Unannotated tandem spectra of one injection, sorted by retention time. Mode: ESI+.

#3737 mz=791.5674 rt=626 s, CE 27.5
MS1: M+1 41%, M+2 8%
strong (>30%): 86.0972 162.9560
medium (5-30%): 97.0078 146.9821 184.0738 570.5490 732.4970
weak (<5%): 592.5295 791.5679

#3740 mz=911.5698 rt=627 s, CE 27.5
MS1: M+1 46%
strong (>30%): 86.0971 146.9820 570.5484 592.5303 716.5226 775.5960
weak (<5%): 71.0737 97.0056 97.0091 474.2986

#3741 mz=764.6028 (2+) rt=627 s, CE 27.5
strong (>30%): 184.0737
medium (5-30%): 146.9820 570.5481 592.5301 716.5225 775.5964
weak (<5%): 753.6129

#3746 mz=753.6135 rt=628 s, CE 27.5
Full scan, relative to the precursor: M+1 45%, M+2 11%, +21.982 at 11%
strong (>30%): 184.0737
weak (<5%): 86.0971

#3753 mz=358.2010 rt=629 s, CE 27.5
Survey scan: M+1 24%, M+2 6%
strong (>30%): 91.0549 149.0236 164.9209 215.0827
medium (5-30%): 55.9992 69.0047 91.9805 97.0064 211.1173 223.7869 275.1409 310.7855 352.2924

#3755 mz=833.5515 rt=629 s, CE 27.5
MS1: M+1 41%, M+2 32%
strong (>30%): 86.0971 146.9820 592.5303 716.5226 775.5963
medium (5-30%): 570.5474 650.5190
weak (<5%): 95.0861 97.0056 97.0090 184.0739 207.0400

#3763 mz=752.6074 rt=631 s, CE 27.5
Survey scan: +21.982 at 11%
strong (>30%): 184.0737
weak (<5%): 86.0971

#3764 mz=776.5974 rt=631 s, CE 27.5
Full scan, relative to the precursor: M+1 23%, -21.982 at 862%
strong (>30%): 146.9820 593.5340
medium (5-30%): 86.0971 571.5519 592.5304 717.5266
weak (<5%): 87.1005 147.9854 207.0397 570.5483 776.6003

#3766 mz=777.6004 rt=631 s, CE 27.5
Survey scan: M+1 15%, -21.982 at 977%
strong (>30%): 146.9821 594.5370
medium (5-30%): 86.0971 87.1005 147.9853 148.9863 571.5515 572.5552 592.5303 593.5341 718.5296 777.6036
weak (<5%): 207.0397

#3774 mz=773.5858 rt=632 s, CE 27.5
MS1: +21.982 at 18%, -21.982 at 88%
strong (>30%): 184.0737
medium (5-30%): 86.0971 146.9821 185.0771 226.9517
weak (<5%): 97.0058

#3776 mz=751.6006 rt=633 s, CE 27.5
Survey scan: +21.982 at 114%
strong (>30%): 184.0737
weak (<5%): 86.0972

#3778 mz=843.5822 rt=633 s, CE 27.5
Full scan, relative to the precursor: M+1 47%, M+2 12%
strong (>30%): 86.0971 146.9820 570.5485 592.5303 716.5230 775.5964
weak (<5%): 207.0396 474.2981

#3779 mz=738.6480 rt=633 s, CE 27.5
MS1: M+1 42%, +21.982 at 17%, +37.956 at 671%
strong (>30%): 184.0738
weak (<5%): 86.0971

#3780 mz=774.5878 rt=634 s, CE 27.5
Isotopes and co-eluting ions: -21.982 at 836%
strong (>30%): 86.0971 146.9821 591.5243
medium (5-30%): 184.0738 185.0772 569.5424 715.5165
weak (<5%): 207.0398 473.2919 774.5903

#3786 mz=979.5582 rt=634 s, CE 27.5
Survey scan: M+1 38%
strong (>30%): 146.9820 592.5305 716.5229 775.5965
medium (5-30%): 86.0971 97.0073 570.5486
weak (<5%): 207.0395 474.2987 593.5339 717.5253 776.5960

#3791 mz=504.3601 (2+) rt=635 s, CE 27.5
strong (>30%): 151.0968 232.9082 300.8960 347.1779
medium (5-30%): 74.4867 81.0700 87.5783 89.0604 93.3784 96.5723 97.0055 97.0083 98.1063 99.1936 106.0863 115.7901 120.6095 123.0771 132.6349 134.8972 153.6986 164.9208 171.7688 204.4706 291.1161 291.8524 368.8830 403.2395 407.2360 463.2975 468.2965 596.0083 628.2139 909.8210

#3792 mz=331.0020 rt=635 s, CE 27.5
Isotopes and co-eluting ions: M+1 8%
strong (>30%): 98.9848
medium (5-30%): 159.0421 174.9927 176.9897
weak (<5%): 97.0072 100.9891

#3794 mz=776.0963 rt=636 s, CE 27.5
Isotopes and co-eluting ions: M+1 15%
strong (>30%): 86.0971 146.9820 592.5303
medium (5-30%): 570.5483 571.5518 593.5337 716.5230
weak (<5%): 207.0396 474.2980 717.5261

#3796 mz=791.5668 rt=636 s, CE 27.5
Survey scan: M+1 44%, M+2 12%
strong (>30%): 86.0971 162.9560
medium (5-30%): 95.0861 97.0071 146.9819 570.5491 606.5550 732.4968
weak (<5%): 57.0708 71.0738 71.0864 81.0706 83.0863 85.1018 97.1018 109.1017 184.0738 791.5688

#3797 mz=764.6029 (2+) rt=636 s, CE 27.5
strong (>30%): 184.0738
medium (5-30%): 146.9821 570.5485 592.5303 716.5237 775.5964
weak (<5%): 593.5342 753.6143 776.5992

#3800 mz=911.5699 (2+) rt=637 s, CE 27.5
strong (>30%): 146.9821 592.5305 716.5229 775.5963
medium (5-30%): 570.5485 776.5985

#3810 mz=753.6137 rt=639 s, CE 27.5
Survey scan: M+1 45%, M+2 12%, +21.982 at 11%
strong (>30%): 184.0737
weak (<5%): 86.0971

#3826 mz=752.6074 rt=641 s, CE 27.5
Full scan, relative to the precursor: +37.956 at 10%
strong (>30%): 184.0737
weak (<5%): 86.0971

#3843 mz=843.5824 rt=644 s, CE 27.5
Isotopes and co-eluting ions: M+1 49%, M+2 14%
strong (>30%): 86.0971 146.9820 570.5484 592.5302 716.5228 775.5962
weak (<5%): 97.0063 207.0394 474.2995

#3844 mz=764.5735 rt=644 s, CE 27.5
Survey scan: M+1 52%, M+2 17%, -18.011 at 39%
strong (>30%): 102.1283
weak (<5%): 60.0816

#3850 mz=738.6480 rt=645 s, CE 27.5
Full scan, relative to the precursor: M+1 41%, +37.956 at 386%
strong (>30%): 184.0737
medium (5-30%): 74.0972
weak (<5%): 86.0971

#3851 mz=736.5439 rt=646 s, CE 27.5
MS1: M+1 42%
strong (>30%): 74.0972

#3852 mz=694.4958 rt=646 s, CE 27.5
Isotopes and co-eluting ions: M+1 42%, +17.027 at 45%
strong (>30%): 495.2668 551.3296 607.3920
medium (5-30%): 97.0066 439.2038 555.3241 611.3860 663.4539 667.4497
weak (<5%): 55.0297 226.9521 309.2796 311.2950

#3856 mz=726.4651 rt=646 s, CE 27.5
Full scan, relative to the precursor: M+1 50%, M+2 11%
strong (>30%): 685.4367
weak (<5%): 97.0070

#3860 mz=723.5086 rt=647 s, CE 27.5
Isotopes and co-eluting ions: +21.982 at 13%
strong (>30%): 60.0817 496.2706 552.3329
medium (5-30%): 59.0612 60.0565 61.0769 61.0850 97.0055 97.0091 184.0741 229.1500 495.2661 551.3300 607.3890 608.3970 612.3909 664.4591
weak (<5%): 52.9537 59.9376 74.8976 84.9899 89.1257 115.9584 167.1757 186.0780 229.1600 303.9843 347.3596 385.7116 450.9815 471.0234 586.4781 606.1885 645.3965 668.4514 703.1412

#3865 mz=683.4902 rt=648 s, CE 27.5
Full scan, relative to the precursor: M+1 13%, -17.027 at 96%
strong (>30%): 97.0066 496.2704 497.2740 498.2766 553.3360 554.3396 610.4037
medium (5-30%): 189.1054 228.9825 228.9929 406.7667 441.2100 442.2119 495.2673 500.7773 552.3314 557.3317 558.3333 609.4018 613.3929 614.3947 666.4623 670.4571
weak (<5%): 80.0362 110.9650 158.9646

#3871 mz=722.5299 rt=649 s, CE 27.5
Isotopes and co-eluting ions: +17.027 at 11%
strong (>30%): 59.0613 60.0817 495.2673 551.3298
medium (5-30%): 60.0565 65.9995 97.0060 184.0739 439.2043 607.3921 611.3857 663.4528
weak (<5%): 66.0014 97.0093 185.0775 555.3253 667.4510

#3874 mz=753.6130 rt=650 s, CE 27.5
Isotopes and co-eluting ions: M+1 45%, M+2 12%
strong (>30%): 184.0737
weak (<5%): 86.0971

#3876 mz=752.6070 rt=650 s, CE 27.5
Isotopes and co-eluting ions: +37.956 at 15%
strong (>30%): 184.0737
medium (5-30%): 88.1128
weak (<5%): 86.0971

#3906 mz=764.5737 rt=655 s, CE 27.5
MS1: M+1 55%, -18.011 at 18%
strong (>30%): 102.1283
medium (5-30%): 60.0817

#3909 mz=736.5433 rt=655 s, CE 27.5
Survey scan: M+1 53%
strong (>30%): 74.0972
weak (<5%): 66.0266

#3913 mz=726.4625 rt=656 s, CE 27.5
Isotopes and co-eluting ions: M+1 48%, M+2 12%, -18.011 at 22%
strong (>30%): 685.4369
medium (5-30%): 97.0073
weak (<5%): 226.9517 685.4961

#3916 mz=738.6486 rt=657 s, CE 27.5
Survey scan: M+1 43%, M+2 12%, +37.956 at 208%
strong (>30%): 184.0737
medium (5-30%): 74.0972
weak (<5%): 86.0971

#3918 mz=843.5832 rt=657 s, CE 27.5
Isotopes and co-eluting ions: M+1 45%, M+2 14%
strong (>30%): 86.0971 146.9820 570.5482 592.5305 716.5228 775.5961
weak (<5%): 97.0086 207.0394 474.2979

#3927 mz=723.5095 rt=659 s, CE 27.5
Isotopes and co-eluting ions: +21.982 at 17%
strong (>30%): 60.0565 60.0817 61.0769 496.2706 551.3302 552.3319
medium (5-30%): 59.0613 78.9647 90.9772 96.8898 97.0059 97.0092 128.8735 195.1689 226.9523 283.0558 343.4061 377.2791 469.8035 495.2668 510.1639 608.3938

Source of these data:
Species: Homo sapiens
MS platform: Thermo Q Exactive Orbitrap
Preparation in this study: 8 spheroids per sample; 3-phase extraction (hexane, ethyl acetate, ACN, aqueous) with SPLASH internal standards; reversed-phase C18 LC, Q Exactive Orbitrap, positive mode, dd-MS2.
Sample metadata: strain: TERT-hWA; method: ACN phase; reversed phase C18; positive mode; material: Adipocyte spheroids; extract: ACN phase; treatment: adipogenic differentiation cocktail; time: day 0
Study: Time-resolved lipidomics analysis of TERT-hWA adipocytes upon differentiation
